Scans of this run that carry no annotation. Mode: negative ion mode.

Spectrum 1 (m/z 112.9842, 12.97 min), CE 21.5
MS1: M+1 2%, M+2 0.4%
68.9942	100
112.9843	9

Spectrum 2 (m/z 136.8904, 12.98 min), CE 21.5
50.8203	1
57.5134	1
69.6233	1
92.5382	1
93.0330	11
97.2636	1
97.2689	2
124.6854	1
125.5739	1
136.8905	100

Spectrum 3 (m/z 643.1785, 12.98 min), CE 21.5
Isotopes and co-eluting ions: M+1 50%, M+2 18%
100.9321	22
115.9193	58
142.0277	3
158.9744	100
323.6858	3
347.8766	4
439.1070	4

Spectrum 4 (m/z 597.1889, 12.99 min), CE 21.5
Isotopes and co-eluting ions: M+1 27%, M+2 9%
70.0585	18
70.0626	69
83.9887	7
100.9322	16
112.9842	13
115.9193	60
117.0619	8
158.9744	100
292.9335	8
341.2134	8

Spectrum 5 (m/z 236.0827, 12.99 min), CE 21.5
66.9088	11
91.9297	20
103.9188	28
106.0945	11
135.9926	15
174.0090	19
176.0241	77
178.0398	100
236.0837	26

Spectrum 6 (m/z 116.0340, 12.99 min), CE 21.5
71.0904	5
73.0279	6
99.9243	100
100.9244	5
116.0337	4

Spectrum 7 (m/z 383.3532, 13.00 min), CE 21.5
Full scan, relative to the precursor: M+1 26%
219.0402	1
383.3531	100

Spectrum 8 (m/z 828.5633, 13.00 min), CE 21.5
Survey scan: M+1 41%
92.0590	1
92.0654	5
112.9843	2
152.9945	1
223.0009	1
241.0117	5
241.2168	2
279.2334	2
280.2364	1
281.2401	1
288.2932	2
297.0380	1
377.2095	6
424.2852	1
539.2626	4
557.2702	1
586.3369	1
768.5428	5
828.5626	100

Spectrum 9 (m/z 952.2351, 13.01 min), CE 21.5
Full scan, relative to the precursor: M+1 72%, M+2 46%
74.9891	5
91.0206	93
92.0201	5
92.9995	4
149.0083	4
165.0398	100
166.0400	15
223.0279	40
224.0279	11
239.0595	32
240.0607	9
297.0480	8
298.0485	6
313.0771	7

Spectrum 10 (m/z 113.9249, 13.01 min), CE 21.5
59.0486	3
60.9786	3
64.9365	3
68.9942	73
69.9976	65
70.0281	3
77.9221	3
97.9298	12
113.9248	100

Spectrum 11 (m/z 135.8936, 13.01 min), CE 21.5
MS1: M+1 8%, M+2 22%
50.4771	2
56.8240	2
57.4247	3
59.3792	3
70.2567	5
70.2608	17
87.7249	3
97.2668	4
135.8936	100

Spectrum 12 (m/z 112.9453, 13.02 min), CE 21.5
68.9942	100

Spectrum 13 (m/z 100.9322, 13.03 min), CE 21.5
57.0331	1
87.0252	1
90.0862	1
100.9321	100

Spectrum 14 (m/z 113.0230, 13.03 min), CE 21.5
68.9942	100

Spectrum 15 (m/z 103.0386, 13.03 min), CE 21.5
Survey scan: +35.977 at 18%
57.0331	100
59.0487	25
100.9242	16
103.0385	55

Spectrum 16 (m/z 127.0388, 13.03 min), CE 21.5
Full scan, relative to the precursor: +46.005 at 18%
50.9136	24
55.0174	26
83.0486	100
106.9422	26
127.0389	61

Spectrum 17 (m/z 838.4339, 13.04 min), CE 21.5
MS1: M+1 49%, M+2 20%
70.0600	26
70.0644	13
78.9575	4
196.8942	4
279.2336	10
459.1225	5
540.1801	7
695.4608	6
778.3896	28
795.3931	6
820.4226	21
838.4334	100

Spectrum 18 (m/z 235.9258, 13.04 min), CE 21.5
91.9300	25
103.9191	16
135.1507	12
135.9928	14
158.1536	12
174.0087	23
176.0244	86
178.0404	100

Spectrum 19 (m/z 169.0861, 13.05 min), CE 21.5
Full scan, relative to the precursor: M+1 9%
71.0488	9
83.0487	5
97.0642	4
123.0807	4
125.0595	10
125.0959	100
126.0995	3
135.1032	3
169.0863	39

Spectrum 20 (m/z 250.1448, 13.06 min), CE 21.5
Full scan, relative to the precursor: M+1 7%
60.9168	2
85.9949	2
103.9187	3
134.9862	4
250.1445	100

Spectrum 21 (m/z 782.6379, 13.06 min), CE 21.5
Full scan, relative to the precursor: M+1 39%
722.6168	100

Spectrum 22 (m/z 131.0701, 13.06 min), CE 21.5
63.0950	11
70.9769	43
85.0643	38
87.0437	100
99.9243	20
113.0219	11
113.9249	66
131.0700	74

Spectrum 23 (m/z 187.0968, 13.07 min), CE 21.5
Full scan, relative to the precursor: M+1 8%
85.0520	1
97.0645	1
102.9514	1
125.0959	49
126.0990	3
142.8968	4
143.0701	2
143.1057	1
143.8979	6
158.8924	6
159.8928	10
166.1650	1
169.0864	1
179.9657	2
187.0969	100

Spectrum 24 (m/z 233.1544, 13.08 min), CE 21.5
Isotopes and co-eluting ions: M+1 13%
68.9897	1
83.0489	2
84.0047	1
159.0649	2
188.9406	2
219.2520	2
233.1541	100

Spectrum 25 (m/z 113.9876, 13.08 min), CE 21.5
61.9171	5
68.9943	100
69.9976	87
70.0281	4
96.0992	5
97.9297	12
99.8952	5
113.9875	19

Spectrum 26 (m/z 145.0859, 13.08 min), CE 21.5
83.0487	12
99.0800	5
99.9242	3
100.9322	40
101.0595	12
101.9322	4
115.9194	100
116.9195	9
116.9272	4
145.0860	10

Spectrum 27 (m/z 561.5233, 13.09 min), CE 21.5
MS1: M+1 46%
54.8817	8
70.3517	56
71.4350	6
85.9156	6
93.5188	8
95.1723	6
153.4159	6
156.9389	6
162.3759	7
515.5178	100

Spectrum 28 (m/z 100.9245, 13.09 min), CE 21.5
68.9063	96
100.9246	100

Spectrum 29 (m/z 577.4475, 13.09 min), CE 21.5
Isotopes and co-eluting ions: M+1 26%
99.0073	65
101.0594	100
225.1499	8
289.2075	6
321.1883	7
369.3006	96
375.2299	6

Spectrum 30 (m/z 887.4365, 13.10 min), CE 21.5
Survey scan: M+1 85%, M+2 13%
71.0793	5
71.0865	15
71.0904	10
71.0937	5
120.8646	5
137.0391	5
196.0377	8
214.0480	6
251.9596	5
270.9678	12
363.3399	5
423.2532	5
476.9396	5
528.5408	5
533.1960	9
535.2113	34
551.2112	11
579.2024	100
781.2551	5
795.4269	55

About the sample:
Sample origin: Solanum lycopersicum
MS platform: Thermo Q Exactive Plus Orbitrap
Material: roots
Strain: Moneymaker
Method: C30 reversed phase, negative mode
Treatment: control (no waterlogging)
Extract: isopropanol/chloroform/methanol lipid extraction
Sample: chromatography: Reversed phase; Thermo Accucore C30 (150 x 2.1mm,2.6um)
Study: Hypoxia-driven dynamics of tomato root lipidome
